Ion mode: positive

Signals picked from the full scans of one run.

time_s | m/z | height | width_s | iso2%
227 | 186.956 | 5.9e1 | 7 | -
229 | 409.102 | 1.4e2 | 4 | -
229 | 673.104 | 1.4e2 | 3 | -
229 | 811.184 | 7.6e1 | 3 | -
229 | 667.097 | 7.0e1 | 3 | -
229 | 829.151 | 6.1e1 | 3 | -
229 | 388.247 | 5.0e1 | 4 | -
229 | 414.582 | 3.4e1 | 3 | -
229 | 175.038 | 1.3e2 | 3 | -
229 | 773.209 | 1.1e2 | 4 | -
229 | 636.144 | 1.1e2 | 2 | -
229 | 549.166 | 1.1e2 | 3 | -
229 | 1059.207 | 1.1e2 | 2 | -
229 | 207.416 | 1.1e2 | 2 | -
229 | 378.020 | 9.5e1 | 3 | -
229 | 414.074 | 8.8e1 | 4 | -
229 | 369.111 | 8.3e1 | 3 | -
229 | 418.157 | 7.6e1 | 5 | -
229 | 233.083 | 7.3e1 | 2 | -
229 | 373.107 | 6.0e1 | 3 | -
229 | 599.139 | 5.9e1 | 3 | -
229 | 207.478 | 5.4e1 | 2 | -
229 | 573.128 | 3.7e1 | 2 | -
229 | 459.049 | 3.7e1 | 3 | -
229 | 793.220 | 3.5e1 | 3 | -
229 | 328.027 | 3.3e1 | 3 | -
229 | 406.091 | 3.3e1 | 3 | -
229 | 145.050 | 3.2e1 | 3 | -
230 | 432.174 | 6.8e1 | 3 | -
230 | 426.072 | 3.8e1 | 5 | -
231 | 919.090 | 1.3e2 | 2 | -
231 | 431.104 | 3.3e1 | 3 | -
231 | 401.111 | 6.8e1 | 2 | 77
232 | 532.982 | 1.2e2 | 3 | -
232 | 423.075 | 5.8e1 | 2 | -
232 | 452.029 | 4.3e1 | 4 | -
232 | 757.193 | 6.5e1 | 3 | -
233 | 193.129 | 5.1e1 | 4 | -
233 | 102.013 | 3.6e1 | 9 | -
237 | 386.115 | 1.1e2 | 3 | -
237 | 224.069 | 1.1e2 | 4 | -
237 | 175.043 | 4.4e1 | 3 | -
237 | 741.207 | 4.3e1 | 4 | -
238 | 425.072 | 1.4e2 | 5 | -
238 | 411.080 | 1.4e2 | 3 | -
238 | 409.103 | 1.2e2 | 4 | -
238 | 418.161 | 1.2e2 | 3 | -
238 | 432.173 | 8.6e1 | 4 | -
238 | 665.089 | 8.5e1 | 3 | -
238 | 612.145 | 7.9e1 | 3 | -
238 | 790.251 | 7.8e1 | 2 | -
238 | 320.018 | 4.5e1 | 2 | -
238 | 338.003 | 4.2e1 | 3 | -
238 | 341.130 | 5.7e1 | 3 | -
239 | 700.256 | 4.7e1 | 3 | -
239 | 538.175 | 7.6e1 | 4 | -
239 | 843.294 | 3.9e1 | 4 | -
240 | 387.191 | 1.0e2 | 3 | -
240 | 354.115 | 5.8e1 | 2 | -
240 | 355.114 | 5.6e1 | 3 | -
240 | 189.126 | 5.1e1 | 4 | -
240 | 843.307 | 3.8e1 | 4 | -
240 | 163.112 | 3.6e1 | 3 | -
241 | 158.003 | 1.1e2 | 51 | -
242 | 432.265 | 9.4e1 | 3 | -
242 | 154.985 | 3.8e1 | 5 | -
244 | 141.959 | 9.5e1 | 90 | -
244 | 102.013 | 5.4e1 | 31 | -
245 | 130.009 | 6.6e1 | 23 | -
245 | 757.192 | 9.3e1 | 4 | -
246 | 757.200 | 9.5e1 | 5 | -
248 | 186.959 | 6.6e1 | 6 | -
249 | 207.063 | 1.1e2 | 4 | -
250 | 200.092 | 3.7e1 | 2 | -
250 | 193.048 | 1.1e2 | 4 | -
250 | 154.988 | 5.0e1 | 7 | -
250 | 326.055 | 3.8e1 | 3 | -
251 | 325.048 | 8.0e1 | 3 | -
251 | 353.165 | 5.3e1 | 4 | -
253 | 476.290 | 5.3e1 | 4 | -
253 | 164.022 | 4.4e1 | 3 | -
255 | 433.103 | 1.3e2 | 3 | -
255 | 143.039 | 3.2e1 | 17 | -
255 | 376.038 | 5.1e1 | 5 | -
256 | 340.153 | 1.2e2 | 3 | -
256 | 231.049 | 6.7e1 | 3 | -
256 | 417.058 | 6.0e1 | 3 | -
256 | 127.039 | 5.8e1 | 4 | -
256 | 699.150 | 3.3e1 | 3 | -
257 | 130.009 | 5.8e1 | 3 | -
258 | 449.096 | 8.2e1 | 2 | -
259 | 160.077 | 5.6e1 | 5 | -
259 | 625.163 | 4.6e1 | 4 | -
260 | 235.554 | 7.8e1 | 2 | -
260 | 154.991 | 3.8e1 | 3 | -
261 | 741.200 | 5.8e1 | 4 | -
261 | 575.163 | 4.2e1 | 3 | -
263 | 111.979 | 3.3e1 | 7 | -
264 | 443.287 | 9.3e1 | 3 | -
264 | 111.982 | 3.2e1 | 18 | -
264 | 130.008 | 6.3e1 | 33 | -
266 | 534.982 | 3.5e1 | 3 | -
266 | 421.005 | 7.8e1 | 3 | -
266 | 452.024 | 5.1e1 | 3 | -
266 | 422.010 | 3.9e1 | 2 | -
266 | 517.014 | 3.6e1 | 3 | -
266 | 401.112 | 3.2e1 | 3 | -
267 | 130.066 | 1.0e2 | 3 | -
267 | 177.051 | 3.8e1 | 5 | -
267 | 206.054 | 3.7e1 | 4 | -
267 | 799.311 | 1.3e2 | 4 | 20
269 | 412.213 | 8.4e1 | 3 | -
269 | 102.015 | 4.9e1 | 11 | -
269 | 154.986 | 4.4e1 | 10 | -
272 | 564.340 | 4.2e1 | 3 | -
273 | 225.147 | 1.2e2 | 4 | -
273 | 440.101 | 1.2e2 | 3 | -
273 | 165.126 | 5.3e1 | 4 | -
278 | 102.013 | 5.7e1 | 15 | -
279 | 154.990 | 3.9e1 | 11 | -
280 | 186.956 | 8.2e1 | 57 | -
281 | 219.100 | 7.0e1 | 3 | -
281 | 111.019 | 6.0e1 | 60 | -
282 | 783.280 | 6.8e1 | 4 | -
284 | 158.003 | 1.1e2 | 14 | -
287 | 355.111 | 6.2e1 | 7 | -
287 | 325.107 | 4.5e1 | 5 | -
289 | 130.967 | 8.8e1 | 61 | -
291 | 350.005 | 1.4e2 | 4 | -
291 | 367.009 | 3.6e1 | 2 | -
292 | 738.077 | 7.6e1 | 3 | -
292 | 589.097 | 5.2e1 | 4 | -
292 | 1081.108 | 4.5e1 | 3 | -
292 | 559.086 | 3.5e1 | 3 | -
292 | 1038.236 | 1.4e2 | 4 | -
292 | 350.000 | 1.3e2 | 5 | -
292 | 1418.201 | 1.3e2 | 4 | -
292 | 503.102 | 8.8e1 | 4 | -
292 | 663.100 | 8.2e1 | 3 | -
292 | 512.191 | 7.4e1 | 5 | -
292 | 601.042 | 7.3e1 | 3 | -
292 | 700.612 | 6.9e1 | 3 | -
292 | 326.059 | 6.4e1 | 9 | -
292 | 226.081 | 5.6e1 | 4 | -
292 | 1383.239 | 4.2e1 | 3 | -
292 | 870.144 | 3.8e1 | 3 | -
292 | 707.109 | 3.7e1 | 3 | -
292 | 661.114 | 3.3e1 | 3 | -
293 | 545.111 | 1.2e2 | 5 | -
293 | 531.098 | 1.1e2 | 3 | -
293 | 1019.192 | 1.1e2 | 3 | -
293 | 518.120 | 9.0e1 | 3 | -
293 | 1413.196 | 9.0e1 | 3 | -
293 | 619.053 | 8.4e1 | 5 | -
293 | 331.111 | 8.0e1 | 5 | -
293 | 695.127 | 7.8e1 | 4 | -
293 | 1399.181 | 7.8e1 | 3 | 47
293 | 369.091 | 7.5e1 | 4 | -
293 | 412.003 | 7.1e1 | 5 | -
293 | 720.098 | 6.8e1 | 3 | -
293 | 327.069 | 6.7e1 | 4 | -
293 | 1378.291 | 5.1e1 | 3 | -
293 | 499.062 | 5.0e1 | 3 | -
293 | 1043.163 | 4.7e1 | 4 | -
293 | 1072.138 | 4.3e1 | 4 | -
293 | 1059.118 | 1.3e2 | 4 | 44
293 | 514.096 | 5.1e1 | 4 | -
293 | 601.052 | 4.8e1 | 4 | -
293 | 439.998 | 3.9e1 | 6 | -
293 | 776.069 | 3.7e1 | 4 | -
293 | 667.126 | 3.6e1 | 6 | -
293 | 1058.096 | 3.3e1 | 4 | -
294 | 176.046 | 4.6e1 | 6 | -
294 | 813.130 | 7.0e1 | 3 | -
294 | 457.105 | 3.3e1 | 3 | -
295 | 441.123 | 8.6e1 | 4 | -
295 | 251.185 | 5.4e1 | 7 | -
296 | 229.977 | 6.5e1 | 8 | -
296 | 366.042 | 3.9e1 | 7 | -
297 | 1046.165 | 1.3e2 | 4 | -
297 | 529.016 | 7.9e1 | 4 | -
297 | 355.061 | 6.9e1 | 3 | -
297 | 386.136 | 5.5e1 | 3 | -
297 | 547.125 | 4.1e1 | 3 | -
297 | 1128.039 | 4.1e1 | 3 | -
297 | 1078.146 | 3.9e1 | 4 | -
297 | 518.124 | 3.7e1 | 4 | -
298 | 339.067 | 1.3e2 | 9 | -
298 | 649.114 | 1.1e2 | 4 | -
298 | 372.120 | 9.6e1 | 4 | -
298 | 733.066 | 9.1e1 | 6 | -
298 | 393.996 | 8.1e1 | 7 | -
298 | 739.068 | 7.6e1 | 4 | -
298 | 730.063 | 7.5e1 | 3 | -
298 | 229.973 | 5.6e1 | 4 | -
298 | 433.022 | 3.4e1 | 5 | -
298 | 413.011 | 3.3e1 | 4 | -
298 | 732.046 | 4.6e1 | 6 | -
298 | 331.118 | 3.8e1 | 3 | -
300 | 114.038 | 1.4e2 | 5 | -
